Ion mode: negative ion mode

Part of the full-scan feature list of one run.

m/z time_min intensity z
208.826 13.67 1.1e1 -
125.877 13.67 8.1e0 -
817.476 13.67 6.1e0 -
321.215 13.67 5.1e0 -
141.931 13.67 4.4e0 -
353.215 13.67 1.2e1 -
741.470 13.68 1.6e1 -
174.835 13.70 1.5e1 -
162.843 13.70 1.2e1 -
172.868 13.72 1.0e1 -
118.902 13.72 8.1e0 -
705.448 13.72 6.1e0 -
486.285 13.72 1.7e1 -
160.843 13.73 1.0e1 -
102.930 13.73 1.0e1 -
192.931 13.73 6.1e0 -
153.874 13.73 6.1e0 -
158.945 13.73 3.0e0 -
170.837 13.75 3.7e1 -
136.893 13.75 2.2e1 -
114.934 13.75 1.3e1 -
197.805 13.75 1.2e1 -
742.480 13.75 8.3e0 -
101.934 13.75 7.1e0 -
128.927 13.75 6.1e0 -
199.856 13.76 2.3e1 -
339.201 13.77 1.1e1 -
112.988 13.77 8.1e0 -
228.862 13.78 5.1e0 -
159.872 13.80 9.1e0 -
457.813 13.80 5.1e0 -
743.472 13.81 8.4e0 -
159.884 13.82 7.1e0 -
210.822 13.82 4.1e0 -
487.290 13.83 3.0e0 -
325.189 13.83 2.3e1 -
114.941 13.83 1.3e1 -
274.799 13.83 5.1e0 -
683.483 13.84 1.1e1 -
125.930 13.85 1.9e1 -
144.923 13.86 1.6e1 -
129.941 13.86 6.1e0 -
172.837 13.87 3.7e1 -
161.872 13.87 7.1e0 -
182.867 13.87 6.1e0 -
270.867 13.87 6.1e0 -
681.559 13.87 3.0e0 -
136.893 13.88 2.8e1 -
816.507 13.88 1.1e1 -
263.172 13.88 5.1e0 -
163.867 13.89 1.2e1 -
114.936 13.89 1.6e1 -
263.160 13.89 8.1e0 -
159.868 13.89 6.1e0 -
684.497 13.89 5.1e0 -
200.861 13.90 1.8e1 -
112.986 13.90 1.0e1 -
197.862 13.90 1.0e1 -
168.839 13.91 2.4e1 -
164.843 13.91 7.1e0 -
219.840 13.91 7.1e0 -
101.937 13.93 1.1e1 -
144.926 13.94 1.5e1 -
713.188 13.94 1.1e1 -
125.878 13.94 1.0e1 -
745.510 13.94 4.1e0 -
406.278 13.95 8.1e0 -
127.932 13.95 6.1e0 -
199.855 13.96 3.1e1 -
325.192 13.96 2.7e1 -
339.208 13.98 1.0e1 -
206.976 13.98 6.8e0 -
168.842 13.99 2.4e1 -
815.500 13.99 1.9e1 -
137.011 14.00 2.4e1 -
113.933 14.00 8.1e0 -
114.939 14.01 1.8e1 -
101.934 14.02 1.4e1 -
163.863 14.03 8.2e0 -
270.870 14.03 6.1e0 -
128.927 14.03 5.6e0 -
431.191 14.03 3.0e0 -
101.931 14.04 1.2e1 -
161.871 14.04 1.2e1 -
406.270 14.04 1.0e1 -
167.862 14.04 5.1e0 -
823.502 14.04 4.1e0 -
112.989 14.05 7.1e0 -
1013.356 14.05 3.0e0 -
125.932 14.05 1.7e1 -
197.814 14.05 1.0e1 -
339.210 14.05 7.1e0 -
741.480 14.06 2.0e1 -
992.350 14.06 3.0e0 -
325.186 14.07 3.4e1 -
102.932 14.07 1.4e1 -
218.825 14.07 1.1e1 -
486.288 14.08 9.1e0 -
176.863 14.08 9.1e0 -
707.470 14.09 6.1e0 -
216.858 14.10 1.7e1 -
146.919 14.10 3.6e0 -
114.933 14.11 1.2e1 -
311.174 14.11 9.1e0 -
118.015 14.11 4.1e0 -
101.939 14.12 1.2e1 -
189.864 14.12 9.4e0 -
178.865 14.12 9.1e0 -
339.199 14.12 7.1e0 -
123.897 14.12 5.5e0 -
405.272 14.13 3.3e1 -
485.295 14.13 2.7e1 -
353.212 14.13 1.2e1 -
200.863 14.14 2.1e1 -
113.927 14.14 1.5e1 -
159.877 14.14 1.3e1 -
112.985 14.14 1.2e1 -
321.214 14.15 1.0e1 -
163.865 14.15 9.1e0 -
127.930 14.15 3.0e0 -
197.858 14.16 1.2e1 -
813.510 14.16 3.0e0 -
486.287 14.16 1.0e1 -
891.436 14.16 3.0e0 -
120.900 14.17 7.1e0 -
142.940 14.18 7.1e0 -
200.860 14.19 2.2e1 -
265.153 14.19 8.1e0 -
199.852 14.20 3.1e1 -
136.893 14.20 2.3e1 -
174.866 14.20 2.1e1 -
135.901 14.20 7.8e0 -
178.866 14.21 1.0e1 -
183.017 14.21 7.1e0 -
114.938 14.22 2.4e1 -
208.829 14.22 1.1e1 -
153.871 14.22 8.7e0 -
406.277 14.22 8.1e0 -
163.869 14.22 1.3e1 -
199.857 14.23 3.1e1 -
144.924 14.23 1.9e1 -
112.989 14.24 1.3e1 -
159.872 14.24 7.6e0 -
326.190 14.25 1.5e1 -
741.478 14.26 1.7e1 -
707.453 14.26 9.1e0 -
815.497 14.27 2.2e1 -
783.531 14.27 4.1e0 -
494.122 14.28 6.1e0 -
172.836 14.29 3.7e1 -
170.839 14.30 3.6e1 -
174.862 14.30 2.7e1 -
125.927 14.30 2.3e1 -
137.012 14.30 1.7e1 -
816.513 14.30 1.4e1 1
278.791 14.30 4.1e0 -
208.825 14.32 7.1e0 -
705.446 14.32 6.1e0 -
274.811 14.32 5.9e0 -
114.935 14.33 1.6e1 -
118.930 14.33 1.3e1 -
120.900 14.33 5.1e0 -
713.187 14.33 1.7e1 -
176.864 14.34 1.1e1 -
135.897 14.34 7.1e0 -
162.842 14.35 1.1e1 -
485.284 14.36 2.8e1 -
112.987 14.36 1.9e1 -
114.940 14.36 1.8e1 -
125.932 14.36 1.7e1 -
353.213 14.36 1.3e1 -
142.936 14.36 6.8e0 -
101.933 14.38 1.5e1 -
168.839 14.40 2.2e1 -
815.511 14.44 2.2e1 -
707.473 14.44 7.4e0 -
170.837 14.44 3.2e1 -
118.924 14.45 1.5e1 -
299.784 14.45 4.1e0 -
174.830 14.46 1.2e1 -
485.290 14.47 2.8e1 -
353.206 14.47 1.4e1 -
118.903 14.47 6.1e0 -
172.835 14.48 2.5e1 -
136.893 14.49 2.7e1 -
174.868 14.49 2.4e1 -
216.857 14.51 1.8e1 -
101.936 14.51 1.3e1 -
160.843 14.51 9.1e0 -
741.486 14.52 2.0e1 -
713.197 14.52 1.9e1 -
486.308 14.52 1.1e1 -
405.273 14.54 3.8e1 -
199.856 14.54 3.6e1 -
485.298 14.54 3.4e1 -
176.868 14.54 1.1e1 -
114.936 14.55 2.2e1 -
274.794 14.57 1.0e1 -
326.192 14.57 1.0e1 -
189.848 14.57 6.1e0 -
183.013 14.57 5.1e0 -
137.012 14.58 1.7e1 -
708.481 14.58 7.3e0 -
844.456 14.58 5.1e0 -
118.928 14.60 1.7e1 -
189.855 14.60 9.1e0 -
118.904 14.61 1.2e1 -
457.820 14.61 8.1e0 -
123.903 14.62 1.3e1 -
168.843 14.63 2.2e1 -
113.931 14.63 1.6e1 -
132.905 14.63 6.1e0 -
655.445 14.64 3.1e1 -
817.513 14.65 1.5e1 -
208.829 14.65 1.3e1 -
421.238 14.66 1.8e1 -
184.868 14.66 1.3e1 -
201.850 14.67 7.7e0 -
200.863 14.69 2.8e1 -
293.182 14.69 1.9e1 -
174.833 14.69 1.3e1 -
197.861 14.70 8.1e0 -
816.524 14.71 1.5e1 -
161.867 14.71 6.1e0 -
339.198 14.71 1.4e1 -
208.832 14.71 1.1e1 -
234.823 14.73 1.5e1 -
714.186 14.73 9.3e0 -
406.278 14.76 1.6e1 -
681.456 14.76 1.3e1 -
216.854 14.77 1.6e1 -
113.928 14.77 1.5e1 -
200.859 14.78 3.2e1 -
123.905 14.78 1.2e1 -
817.487 14.78 1.1e1 -
195.811 14.80 1.1e1 -
132.871 14.80 9.6e0 -
136.895 14.81 3.3e1 -
326.198 14.81 1.4e1 -
114.939 14.82 1.8e1 -
216.857 14.82 1.4e1 -
101.937 14.82 1.9e1 -
174.869 14.82 1.9e1 -
168.839 14.82 1.8e1 -
180.876 14.84 7.5e0 -
293.185 14.85 2.9e1 -
200.861 14.86 3.4e1 -
709.494 14.86 1.3e1 -
172.835 14.87 1.8e1 -
162.839 14.87 8.1e0 -
138.889 14.87 8.1e0 -
135.895 14.87 1.0e1 -
201.859 14.88 1.3e1 -
406.282 14.89 2.1e1 -
114.936 14.89 2.0e1 -
118.926 14.89 1.8e1 -
210.824 14.89 1.5e1 -
215.863 14.89 6.6e0 -
112.987 14.90 2.1e1 -
816.510 14.90 1.4e1 -
743.479 14.90 7.0e0 -
366.697 14.90 4.1e0 -
162.844 14.91 1.3e1 -
120.904 14.93 1.2e1 -
741.486 14.94 2.6e1 -
113.931 14.94 1.4e1 -
311.179 14.94 1.2e1 -
101.933 14.96 2.4e1 -
118.931 14.96 1.6e1 -
201.855 14.96 1.1e1 -
161.874 14.97 1.0e1 -
172.873 14.97 9.7e0 -
178.861 14.97 9.3e0 -
236.827 14.98 1.0e1 -
112.992 14.99 1.9e1 -
172.836 15.00 2.3e1 -
102.933 15.00 1.9e1 -
713.200 15.00 1.3e1 -
485.302 15.02 2.8e1 -
201.861 15.03 1.6e1 -
112.987 15.04 2.2e1 -
421.242 15.04 1.9e1 -
123.904 15.04 1.5e1 -
585.364 15.04 1.3e1 -
310.747 15.04 1.2e1 -
485.287 15.05 2.9e1 -
189.856 15.05 1.2e1 -
216.854 15.07 3.6e1 -
465.331 15.07 1.4e1 -
290.793 15.07 9.0e0 -
101.931 15.08 2.2e1 -
132.900 15.10 7.1e0 -
216.858 15.11 3.3e1 -
184.868 15.11 1.8e1 -
176.860 15.11 1.5e1 -
339.202 15.12 7.6e0 -
118.928 15.13 2.2e1 -
263.169 15.13 1.2e1 -
326.196 15.13 1.1e1 -
102.936 15.14 2.5e1 -
709.508 15.14 1.6e1 -
293.183 15.15 3.5e1 -
201.857 15.15 2.0e1 -
707.497 15.15 1.8e1 -
433.328 15.16 1.4e1 -
168.842 15.17 1.1e1 -
306.757 15.17 1.0e1 -
153.873 15.18 8.1e0 -
373.735 15.18 5.1e0 -
485.294 15.19 3.2e1 -
684.499 15.19 1.4e1 -
490.654 15.20 6.1e0 -
816.521 15.20 1.9e1 -
306.757 15.20 1.0e1 -
101.934 15.21 3.3e1 -
494.102 15.21 9.1e0 -
421.235 15.22 2.0e1 -
925.241 15.22 1.7e1 -
145.926 15.22 1.3e1 -
272.790 15.22 1.3e1 -
176.858 15.22 1.3e1 -
490.654 15.22 6.1e0 -
208.829 15.24 2.4e1 -
299.783 15.24 1.6e1 -
297.784 15.25 1.3e1 -
815.504 15.26 3.8e1 -
113.927 15.26 2.9e1 -
283.791 15.26 1.2e1 -
114.936 15.27 3.6e1 -
390.702 15.27 1.3e1 -
101.931 15.28 3.3e1 -
123.906 15.28 1.4e1 -
294.197 15.28 8.4e0 -
197.858 15.29 1.8e1 -
169.881 15.29 1.3e1 -
189.856 15.29 1.2e1 -
118.928 15.30 3.2e1 -
135.899 15.31 1.2e1 -
490.633 15.31 7.7e0 -
325.194 15.31 3.3e1 1
457.327 15.31 2.9e1 -
201.859 15.31 2.0e1 -
294.193 15.32 9.1e0 -
274.795 15.33 2.8e1 -
145.925 15.33 1.3e1 -
141.926 15.33 1.1e1 -
741.496 15.34 2.9e1 -
208.827 15.34 2.3e1 -
465.342 15.34 1.6e1 -
197.863 15.35 1.3e1 -
189.861 15.36 1.6e1 -
183.860 15.36 1.3e1 -
805.637 15.37 1.6e1 -
292.774 15.37 8.6e0 -
485.287 15.38 2.9e1 -
112.988 15.38 2.7e1 -
741.462 15.39 2.3e1 -
141.930 15.39 1.5e1 -
779.472 15.39 1.2e1 -
457.318 15.40 3.6e1 -
102.935 15.41 1.9e1 -
160.916 15.41 7.1e0 -
308.766 15.42 2.7e1 -
113.931 15.42 3.3e1 -
816.508 15.42 2.4e1 -
751.449 15.42 7.1e0 -
310.756 15.44 2.0e1 -
406.279 15.45 3.0e1 -
374.723 15.45 1.6e1 -
208.831 15.46 2.2e1 -
421.234 15.46 1.8e1 -
210.826 15.46 1.7e1 -
118.898 15.46 8.3e0 -
183.862 15.47 1.1e1 -
492.114 15.47 1.1e1 -
308.758 15.48 2.3e1 -
921.459 15.48 9.1e0 -
174.869 15.49 2.6e1 -
713.178 15.49 1.7e1 -
167.868 15.49 1.0e1 -
670.562 15.49 6.4e0 -
145.926 15.50 1.1e1 -
132.873 15.51 6.1e0 -
816.516 15.52 2.6e1 -
683.488 15.52 2.3e1 -
195.819 15.52 8.1e0 -
374.727 15.53 1.7e1 -
263.167 15.53 2.2e1 -
274.796 15.54 3.2e1 -
741.487 15.54 2.4e1 -
407.278 15.54 1.8e1 -
208.826 15.54 1.7e1 -
135.901 15.54 1.3e1 -
341.727 15.56 9.9e0 -
114.936 15.58 3.4e1 -
308.757 15.59 2.3e1 -
160.922 15.59 7.1e0 -
713.201 15.59 1.9e1 -
135.898 15.60 1.7e1 -
492.113 15.60 9.8e0 -
